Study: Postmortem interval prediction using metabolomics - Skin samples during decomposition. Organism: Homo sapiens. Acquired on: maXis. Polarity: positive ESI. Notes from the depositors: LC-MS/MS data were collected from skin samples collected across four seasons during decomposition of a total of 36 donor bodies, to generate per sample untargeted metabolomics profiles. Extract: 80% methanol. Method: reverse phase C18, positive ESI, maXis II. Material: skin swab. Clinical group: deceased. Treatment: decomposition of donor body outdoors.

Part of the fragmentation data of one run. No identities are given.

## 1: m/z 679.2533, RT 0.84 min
365.137(100);337.106(73);366.134(19);338.112(7);367.148(6);391.043(5);365.058(4)

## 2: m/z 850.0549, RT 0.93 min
808.000(100);809.010(47);807.955(41);850.050(35);807.887(26);291.945(23);391.892(22);808.891(21);466.718(21);675.987(20);411.935(19);245.942(18);187.934(16);584.007(15);566.904(15);227.928(14);583.940(13);655.979(13)

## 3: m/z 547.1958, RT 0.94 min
337.108(100);233.081(22);338.105(14);169.131(9);338.053(8);232.988(6);239.005(6);423.108(6);512.033(6);263.080(5);307.058(5);333.204(5);451.030(5);408.919(5);483.124(5);283.031(5);185.075(5);284.012(5)

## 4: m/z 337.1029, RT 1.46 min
337.099(100);335.117(5);302.108(3);320.161(3);186.053(3);233.157(3);304.183(3)

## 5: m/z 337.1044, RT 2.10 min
337.099(100);321.061(4);167.126(3);210.214(3);142.837(2);245.938(2);176.909(2)

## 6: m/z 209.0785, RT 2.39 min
149.002(100);176.090(27);91.107(26)

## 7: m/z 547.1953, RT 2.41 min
337.111(100);338.109(18);337.058(17);337.073(15);336.933(9);274.992(8);445.209(7);233.050(7);426.075(7);431.020(7);233.078(7);267.113(6);203.057(6);164.083(6);323.103(6);214.146(5);199.073(5)

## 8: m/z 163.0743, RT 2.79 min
163.075(100);130.155(9)

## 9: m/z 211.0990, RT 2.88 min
149.059(100);105.034(47);136.120(24);150.060(22);124.069(17);195.111(16);131.899(6);178.975(5)

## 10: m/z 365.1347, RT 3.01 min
199.025(100);363.230(98);200.948(89);201.004(85);242.102(85);183.054(82);218.114(80);265.157(80);179.031(75);348.066(75);182.064(43);233.228(33);126.109(31);183.032(31);209.986(31);116.015(30);195.202(30);246.979(30)

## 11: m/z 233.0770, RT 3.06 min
233.078(100);197.114(26);173.063(22);205.057(19);159.070(19);135.001(17);107.088(15);190.057(15);215.126(14);216.117(13);137.063(12);215.144(12);215.106(9);171.078(5);229.951(4)

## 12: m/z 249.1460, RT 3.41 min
249.145(100);135.080(13);123.081(12);148.007(12);97.063(12);133.094(11);215.123(9);181.037(8);214.128(7);247.068(5);113.082(4);208.870(4);129.147(4);139.823(4);227.145(4)

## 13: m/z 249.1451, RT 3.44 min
249.142(100);159.091(26);247.054(20);137.096(19);203.046(18);217.069(17);171.126(16);213.169(16);175.114(14);111.075(11);215.014(11);128.005(7);166.163(7);168.132(7)

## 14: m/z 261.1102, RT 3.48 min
244.152(100);107.053(63);243.158(37);171.104(36);135.939(32);230.122(32);247.851(32)

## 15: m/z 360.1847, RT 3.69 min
163.077(100);164.080(12);243.142(11);240.171(11);251.053(11);360.187(11);339.180(10);211.074(10);301.089(9);256.065(9);197.052(8);105.037(8);309.113(8);223.132(8);251.177(8);277.076(8);323.169(8);167.094(7)

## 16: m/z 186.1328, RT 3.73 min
163.120(100);186.135(64);181.132(44);162.020(27);143.097(22);125.054(22);164.115(21);182.122(20);173.122(19);123.056(16);149.103(16);115.066(5)

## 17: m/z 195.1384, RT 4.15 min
195.141(100);111.083(41);167.141(34);149.135(26);149.046(24);149.080(23);149.107(21);177.131(20);93.070(20);135.113(19);107.081(18);123.113(17);99.069(17);164.991(16);119.074(15);134.110(15);83.083(15);91.033(13)

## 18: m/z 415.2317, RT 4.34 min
415.230(100);227.125(34);189.110(27);261.108(23);125.096(20);97.098(17);171.090(15);228.129(15);190.109(14);397.238(12);149.062(12);189.076(12);413.171(10);193.131(9);302.240(8);175.113(8);201.107(8);301.098(8)

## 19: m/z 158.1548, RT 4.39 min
158.151(100);103.097(13)

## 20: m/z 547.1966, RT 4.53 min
337.101(100);338.110(26);233.077(23);234.069(7);339.117(7);373.161(6);330.229(5);275.115(5);337.018(5);338.049(4);531.301(4);253.059(4);433.075(4);341.128(4);155.106(4);401.220(4);194.069(4);385.172(4)

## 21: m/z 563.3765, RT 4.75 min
227.132(100);561.332(88);415.214(80);337.099(71);531.284(61);415.242(49);337.044(48);415.164(47);238.147(46);273.150(46);357.246(45);105.072(43);177.053(43);393.248(43);379.205(40);227.109(39);195.032(39);159.020(37)

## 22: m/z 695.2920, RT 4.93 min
695.285(100);635.284(17);635.243(17);515.213(13);253.162(12);381.215(12);395.176(11);636.279(11);227.133(10);277.157(10);191.097(10);575.248(9);185.122(9);381.192(9);159.018(9);366.110(9);245.134(8);261.121(8)

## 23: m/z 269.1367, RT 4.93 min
269.138(100);163.055(16);188.154(15);95.067(14);251.200(13);225.013(13);170.117(12);233.139(11);182.190(10);99.085(10);222.157(10);179.110(10);113.061(9);139.099(8);210.102(6);87.046(4);77.111(4);148.995(4)

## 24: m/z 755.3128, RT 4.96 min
755.308(100);695.287(36);696.288(13);695.234(11);313.182(10);635.269(10);253.161(8);235.153(8);253.126(7);711.968(6);254.153(6);461.253(6);473.216(6);231.061(6);695.181(6);202.132(6);409.211(5);638.258(5)

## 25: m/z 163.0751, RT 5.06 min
163.072(100);105.033(30);142.951(7);160.030(5)

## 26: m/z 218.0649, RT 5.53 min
105.034(100);197.015(50);215.021(30);160.983(23);179.003(22);196.983(7);106.033(5);215.930(5)

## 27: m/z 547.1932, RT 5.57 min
337.104(100);338.105(21);233.073(17);545.173(7);545.359(4);234.081(4)

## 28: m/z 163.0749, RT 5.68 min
163.073(100);105.033(26);76.893(4);118.132(4)

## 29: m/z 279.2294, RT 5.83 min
105.038(100);277.062(74);149.063(61);107.078(55);203.183(55);245.226(47);219.210(47);145.012(45);95.056(44);109.095(44);202.176(44);100.993(43);174.143(40);151.145(38);191.105(38);215.024(35);263.197(35);197.000(35)

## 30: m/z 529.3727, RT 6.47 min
133.085(100);291.228(58);526.423(56);527.352(45);403.225(45);131.066(40);178.120(38);403.255(35);233.075(34);335.262(32);319.228(29);451.220(28);265.166(27);271.264(25);320.219(25);113.124(25);527.284(24);188.099(23)
